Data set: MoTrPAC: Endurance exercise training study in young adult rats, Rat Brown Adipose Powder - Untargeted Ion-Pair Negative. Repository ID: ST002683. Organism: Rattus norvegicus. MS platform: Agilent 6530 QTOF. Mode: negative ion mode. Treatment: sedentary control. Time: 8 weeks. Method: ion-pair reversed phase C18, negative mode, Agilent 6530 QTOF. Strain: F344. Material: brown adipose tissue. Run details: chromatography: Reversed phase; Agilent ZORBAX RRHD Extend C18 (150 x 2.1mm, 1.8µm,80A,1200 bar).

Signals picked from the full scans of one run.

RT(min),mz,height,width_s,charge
15.40,363.221,5.0e3,5,-
15.40,645.278,4.1e3,5,1
15.40,485.283,3.9e3,4,-
15.40,966.639,3.7e3,4,1
15.41,818.204,9.6e3,7,1
15.41,979.577,7.9e3,4,1
15.41,541.290,5.8e3,5,1
15.41,481.306,5.2e3,5,-
15.41,1064.554,4.8e3,4,1
15.41,1075.694,2.9e3,6,-
15.41,1149.531,2.7e3,5,1
15.41,313.171,2.3e3,13,-
15.43,665.340,8.8e3,6,1
15.43,662.366,8.7e3,6,1
15.43,1163.646,6.9e3,6,1
15.43,1169.597,6.5e3,5,1
15.43,1189.662,5.6e3,5,1
15.43,613.287,3.7e3,6,1
15.43,609.354,3.6e3,7,-
15.43,988.159,3.6e3,8,1
15.43,566.351,2.7e3,5,-
15.43,1101.708,2.5e3,4,-
15.45,774.566,1.0e4,4,1
15.45,729.386,7.0e3,6,1
15.45,1030.352,6.4e3,9,1
15.45,748.550,5.0e3,5,1
15.45,633.352,4.9e3,6,1
15.45,1073.136,2.9e3,8,1
15.45,529.428,2.6e3,6,-
15.45,630.377,2.3e3,6,-
15.45,435.253,2.2e3,7,-
15.45,498.247,2.2e3,6,-
15.45,698.266,2.1e3,5,-
15.46,395.248,9.0e3,5,1
15.46,1008.224,7.7e3,5,1
15.46,1093.200,4.6e3,6,1
15.46,507.442,4.3e3,4,-
15.46,821.433,3.0e3,5,1
15.46,1178.179,2.8e3,6,1
15.46,435.130,2.8e3,5,-
15.46,420.199,2.2e3,5,-
15.46,492.314,2.2e3,9,1
15.48,848.581,6.7e3,4,1
15.48,822.568,6.1e3,4,-
15.48,741.809,4.8e3,4,-
15.48,603.438,3.1e3,4,1
15.48,826.786,3.0e3,5,-
15.48,231.945,2.7e3,7,-
15.48,457.401,2.6e3,7,-
15.50,511.304,4.3e3,6,-
15.50,677.452,3.5e3,4,-
15.50,655.472,3.0e3,4,-
15.50,730.313,2.2e3,5,-
15.51,1120.667,6.6e3,5,1
15.51,1179.630,4.2e3,6,1
15.51,1110.187,2.7e3,8,-
15.51,949.538,2.6e3,4,-
15.51,1195.164,2.3e3,6,-
15.53,1094.653,9.5e3,5,1
15.53,439.274,8.9e3,5,1
15.53,766.302,5.0e3,5,-
15.53,763.327,3.7e3,5,1
15.53,576.356,3.1e3,5,1
15.53,444.307,2.3e3,5,-
15.55,241.217,9.2e3,5,-
15.55,1058.592,7.5e3,5,1
15.55,483.301,6.9e3,5,-
15.55,518.286,4.1e3,5,-
15.55,743.446,3.4e3,8,1
15.55,1143.569,3.1e3,5,-
15.55,694.395,3.0e3,5,-
15.56,606.238,9.1e3,7,1
15.56,1109.185,8.2e3,8,-
15.56,925.541,6.5e3,3,-
15.56,1194.162,5.0e3,8,-
15.56,527.327,4.6e3,5,1
15.56,499.279,3.1e3,6,-
15.56,529.435,2.1e3,5,-
15.56,873.571,2.1e3,4,-
15.58,691.215,6.8e3,6,1
15.58,467.239,6.6e3,6,1
15.58,776.193,6.5e3,6,1
15.58,504.310,6.3e3,6,1
15.58,626.306,5.7e3,6,1
15.58,824.585,5.3e3,5,1
15.58,861.171,4.0e3,6,1
15.58,615.378,2.2e3,4,-
15.58,489.275,2.1e3,4,-
15.60,782.570,8.8e3,5,1
15.60,470.213,8.6e3,5,1
15.60,485.144,7.1e3,6,1
15.60,798.565,6.9e3,5,1
15.60,796.258,6.2e3,6,1
15.60,711.282,5.2e3,6,1
15.60,714.432,4.2e3,4,1
15.60,881.235,4.1e3,5,1
15.60,482.169,3.0e3,5,-
15.60,1051.190,2.9e3,5,-
15.60,946.148,2.5e3,6,-
15.60,659.403,2.0e3,4,-
15.61,609.351,1.0e4,6,1
15.61,737.488,6.2e3,5,1
15.61,606.377,4.2e3,6,1
15.61,812.582,4.0e3,4,-
15.61,594.342,3.9e3,5,-
15.61,358.296,2.9e3,4,-
15.61,966.216,2.5e3,6,-
15.61,971.171,2.4e3,6,-
15.61,546.287,2.4e3,8,-
15.63,609.277,1.0e4,6,1
15.63,631.259,6.5e3,5,-
15.63,716.237,4.4e3,6,-
15.63,801.216,3.7e3,5,-
15.63,520.314,3.4e3,6,-
15.63,886.194,2.7e3,5,-
15.63,551.274,2.6e3,5,-
15.63,694.328,2.1e3,7,-
15.65,605.455,9.3e3,4,1
15.65,656.314,7.9e3,6,1
15.65,826.270,6.1e3,6,1
15.65,741.292,4.2e3,7,-
15.65,996.223,4.1e3,6,-
15.65,475.247,2.8e3,5,-
15.65,132.924,2.5e3,34,-
15.65,650.368,2.0e3,15,-
15.66,788.582,9.2e3,4,1
15.66,632.257,6.3e3,7,1
15.66,717.233,5.7e3,6,1
15.66,802.211,5.3e3,6,1
15.66,911.247,5.3e3,7,1
15.66,887.188,3.7e3,6,-
15.66,1081.200,3.3e3,6,1
15.66,972.166,3.2e3,6,1
15.66,1057.142,3.1e3,5,-
15.66,1166.180,2.5e3,6,1
15.66,800.580,2.4e3,5,-
15.66,1142.122,2.2e3,7,-
15.66,758.570,2.2e3,5,-
15.66,759.574,2.0e3,5,-
15.68,443.240,1.0e4,6,1
15.68,680.297,9.2e3,6,1
15.68,666.432,9.2e3,6,1
15.68,883.675,8.6e3,4,1
15.68,449.188,8.2e3,6,1
15.68,299.259,6.2e3,6,1
15.68,774.565,5.1e3,6,1
15.68,765.274,5.0e3,5,1
15.68,850.252,3.7e3,6,-
15.68,935.229,3.0e3,5,-
15.68,531.192,3.0e3,5,-
15.68,678.393,2.6e3,6,-
15.68,525.241,2.3e3,6,-
15.68,745.460,2.3e3,4,-
15.68,534.164,2.3e3,5,-
15.68,748.437,2.2e3,6,1
15.70,567.342,5.2e3,7,-
15.70,609.526,5.1e3,7,1
15.70,528.217,3.3e3,6,-
15.70,458.170,2.8e3,7,-
15.70,868.064,2.6e3,22,-
15.71,564.365,2.9e3,7,1
15.71,651.079,2.7e3,22,-
15.73,631.471,5.2e3,4,1
15.73,416.285,2.7e3,5,-
15.73,953.041,2.6e3,21,-
15.73,495.139,2.0e3,33,-
15.75,650.265,6.6e3,6,1
15.75,384.312,3.3e3,6,-
15.75,905.198,3.1e3,5,-
15.76,543.341,9.7e3,7,1
15.76,565.287,9.4e3,5,-
15.76,735.241,5.2e3,6,1
15.76,540.366,4.9e3,7,-
15.76,706.312,4.2e3,6,1
15.76,387.286,3.2e3,4,-
15.76,681.487,2.9e3,4,-
15.76,990.175,2.6e3,6,-
15.76,791.290,2.2e3,6,1
15.78,450.299,6.5e3,6,1
15.78,852.612,5.9e3,5,1
15.78,805.441,3.7e3,6,1
15.78,409.265,2.6e3,5,-
15.78,496.229,2.3e3,6,-
15.78,508.339,2.1e3,5,-
15.78,1003.673,2.1e3,4,-
15.80,1095.217,9.5e3,9,1
15.80,1180.194,7.3e3,8,1
15.80,1108.715,6.9e3,5,1
15.80,1193.691,5.0e3,4,1
15.80,667.355,4.9e3,6,1
15.80,664.384,4.5e3,9,-
15.80,710.426,3.8e3,8,1
15.80,698.289,2.3e3,4,-
15.80,465.299,2.1e3,10,-
15.83,472.246,2.5e3,7,-
15.83,431.313,2.2e3,4,-
15.85,231.943,5.3e3,23,-
15.85,974.385,3.7e3,6,-
15.85,410.162,2.9e3,35,-
15.85,613.338,2.6e3,5,-
15.85,1059.360,2.2e3,6,1
15.85,453.289,2.2e3,4,-
15.85,867.535,2.0e3,17,-
15.86,1166.696,6.4e3,17,-
15.86,569.358,4.6e3,7,1
15.86,390.304,4.3e3,5,-
15.86,539.355,3.3e3,6,-
15.86,1038.018,2.8e3,20,-
15.86,506.326,2.7e3,5,-
15.86,736.057,2.7e3,22,-
15.86,566.102,2.6e3,23,-
15.86,596.353,2.3e3,8,-
15.88,996.742,1.0e4,9,1
15.88,610.373,5.2e3,7,-
15.88,611.371,3.9e3,7,1
15.90,911.764,9.9e3,19,1
15.90,1081.719,8.3e3,17,-
15.90,715.416,4.9e3,6,1
15.90,877.498,3.1e3,5,1
15.90,755.446,2.7e3,6,1
15.90,1122.996,2.5e3,10,-
15.90,580.117,2.3e3,19,-
15.90,750.073,2.1e3,10,-
15.91,316.921,6.4e3,24,-
15.91,250.145,5.1e3,4,1
15.91,999.219,4.3e3,5,-
15.91,450.299,4.2e3,5,-
15.91,1084.194,3.4e3,4,-
15.91,821.450,2.6e3,5,-
15.91,481.125,2.4e3,23,-
15.91,1169.176,2.4e3,4,-
15.93,387.252,9.6e3,5,1
15.93,744.288,7.7e3,4,1
15.93,829.265,7.0e3,5,-
15.93,1032.368,5.2e3,7,1
15.93,486.380,4.9e3,9,1
15.93,914.243,4.5e3,5,-
15.93,491.322,3.2e3,9,-
15.95,990.176,9.5e3,4,-
15.95,983.608,7.7e3,4,1
15.95,1075.154,7.3e3,4,-
15.95,970.671,6.9e3,4,1
15.95,1068.585,6.1e3,4,1
15.95,1160.129,5.1e3,4,-
15.95,494.300,5.0e3,76,-
15.95,489.357,3.5e3,6,1
15.95,571.353,2.7e3,5,-
15.95,1077.631,2.3e3,4,-
15.95,161.093,2.2e3,6,-
15.96,1173.628,1.0e4,5,1
15.96,543.305,1.0e4,6,-
15.96,647.290,3.9e3,6,1
15.98,835.549,6.1e3,6,1
15.98,828.613,5.8e3,5,1
15.98,644.317,4.5e3,5,1
15.98,1075.712,3.6e3,6,1
16.00,437.268,4.0e3,8,-
16.00,848.550,2.8e3,11,-
16.00,500.266,2.0e3,6,-
16.01,568.363,1.0e4,6,1
16.01,1190.718,7.3e3,5,1
16.01,749.358,4.5e3,8,1
16.01,1187.743,4.4e3,4,1
16.01,746.383,4.1e3,7,1
16.01,820.517,2.2e3,9,1
16.03,355.264,7.5e3,5,1
16.03,834.532,4.1e3,13,-
16.03,611.525,2.4e3,4,-
16.03,560.333,2.2e3,6,-
16.05,293.249,2.6e3,5,-
16.05,391.252,2.6e3,5,-
16.05,1029.687,2.3e3,6,1
16.06,752.333,4.4e3,10,-
16.08,811.677,4.8e3,5,1
16.08,1056.818,4.5e3,5,1
16.08,945.578,3.0e3,6,1
16.08,504.217,2.8e3,7,1
16.08,948.552,2.6e3,6,1
16.08,398.176,2.2e3,4,-
16.08,942.604,2.2e3,6,1
16.08,591.302,2.2e3,6,-
16.08,501.245,2.2e3,5,-
16.08,837.310,2.0e3,9,1
16.10,615.458,1.0e4,5,1
16.10,437.144,8.2e3,7,1
16.10,425.189,5.4e3,7,1
16.10,618.433,4.8e3,6,1
16.10,507.191,2.5e3,7,-
16.10,630.387,2.3e3,7,-
16.11,611.368,9.3e3,7,-
16.11,608.393,4.9e3,7,1
16.11,549.343,4.4e3,6,1
16.11,612.362,3.7e3,8,1
16.11,434.170,2.9e3,8,-
16.16,537.489,8.0e3,6,1
16.16,559.470,4.3e3,5,1
16.18,854.628,4.9e3,6,1
16.18,732.453,3.2e3,7,1
16.18,669.456,2.9e3,11,-
16.20,413.267,9.9e3,5,1
16.20,685.519,3.4e3,6,-
16.20,669.460,2.7e3,9,-
16.20,720.478,2.1e3,4,-
16.21,451.204,8.6e3,7,1
16.21,670.462,8.6e3,6,1
16.21,494.312,5.5e3,25,-
16.21,889.589,3.7e3,7,1
16.21,886.612,3.6e3,6,1
16.21,613.525,3.1e3,6,-
16.21,717.506,2.8e3,4,-
16.21,498.247,2.2e3,4,-
16.21,682.421,2.1e3,7,-
16.21,939.739,2.0e3,4,1
16.23,889.724,5.3e3,5,1
16.23,611.544,4.7e3,8,1
16.23,533.206,3.1e3,7,-
16.23,530.232,2.9e3,7,-
16.23,527.259,2.4e3,7,1
16.23,665.094,2.4e3,50,-
16.23,460.185,2.3e3,8,-
16.23,752.466,2.1e3,5,-
16.25,818.627,2.3e3,5,1
16.25,771.482,2.3e3,8,1
16.28,596.394,7.9e3,7,1
16.28,854.301,3.2e3,7,1
16.30,634.270,8.8e3,5,1
16.30,889.203,5.3e3,5,1
16.30,974.180,4.5e3,6,-
16.30,1144.135,3.2e3,5,-
16.30,684.345,3.2e3,8,1
16.30,987.679,2.0e3,5,-
16.31,719.248,7.6e3,7,1
16.31,804.225,5.7e3,7,1
16.31,1059.157,3.1e3,7,1
16.31,546.317,3.0e3,5,-
16.33,875.540,2.2e3,23,-
16.35,351.252,3.1e3,6,-
16.35,373.296,2.7e3,6,-
16.35,354.226,2.5e3,5,-
16.36,569.357,6.8e3,7,1
16.36,1122.996,3.3e3,45,1
16.36,566.381,3.0e3,7,1
16.36,566.101,2.8e3,73,-
16.40,130.944,5.3e3,53,1
16.41,708.328,5.1e3,5,1
16.41,492.321,3.7e3,12,-
16.41,391.293,3.3e3,7,-
16.41,750.072,2.1e3,37,1
16.43,604.364,9.8e3,6,1
16.43,443.248,3.6e3,7,-
16.43,854.301,2.9e3,8,-
16.43,444.314,2.7e3,7,-
16.45,392.242,8.5e3,6,1
16.45,389.268,7.9e3,5,1
16.45,386.328,5.3e3,5,1
16.45,684.345,3.8e3,8,-
16.45,467.287,3.6e3,8,-
16.45,468.288,3.0e3,10,1
16.45,769.322,2.5e3,7,-
16.45,506.242,2.4e3,6,1
16.45,1024.254,2.1e3,7,-
16.45,489.178,2.0e3,6,-
16.46,1038.018,3.2e3,80,1
16.46,62.988,3.0e3,11,-
16.46,939.278,2.1e3,9,1
16.51,861.503,4.4e3,5,1
16.51,357.280,3.9e3,10,1
16.53,417.323,5.6e3,5,1
16.53,351.252,3.8e3,6,-
16.53,867.536,3.6e3,12,-
16.54,354.226,4.6e3,5,1
16.58,493.327,2.1e3,11,-
16.59,772.513,5.8e3,14,1
16.61,848.562,4.5e3,14,-
16.61,571.373,4.2e3,8,1
16.61,1107.472,2.1e3,5,-
16.63,877.556,5.0e3,31,1
16.63,459.330,5.0e3,6,1
16.63,748.487,3.9e3,9,1
16.66,572.312,3.9e3,8,1
16.79,545.282,2.9e3,15,1
16.79,415.324,2.8e3,7,1
16.81,333.280,7.4e3,7,1
16.81,847.568,3.9e3,17,-
16.83,1061.223,3.0e3,6,-
16.84,721.315,6.9e3,6,1
16.84,806.292,5.5e3,6,1
16.84,891.268,4.5e3,6,1
16.84,976.246,3.8e3,6,1
16.84,1146.202,2.0e3,5,1
16.86,848.548,3.6e3,15,-
16.86,365.267,2.8e3,7,-
16.86,796.518,2.3e3,13,-
16.89,369.301,2.9e3,9,-
16.89,958.636,2.3e3,11,-
16.93,577.375,9.3e3,7,1
16.93,613.384,6.4e3,9,-
16.93,484.277,4.9e3,8,1
16.93,610.408,3.4e3,8,1
16.93,875.545,3.4e3,18,-
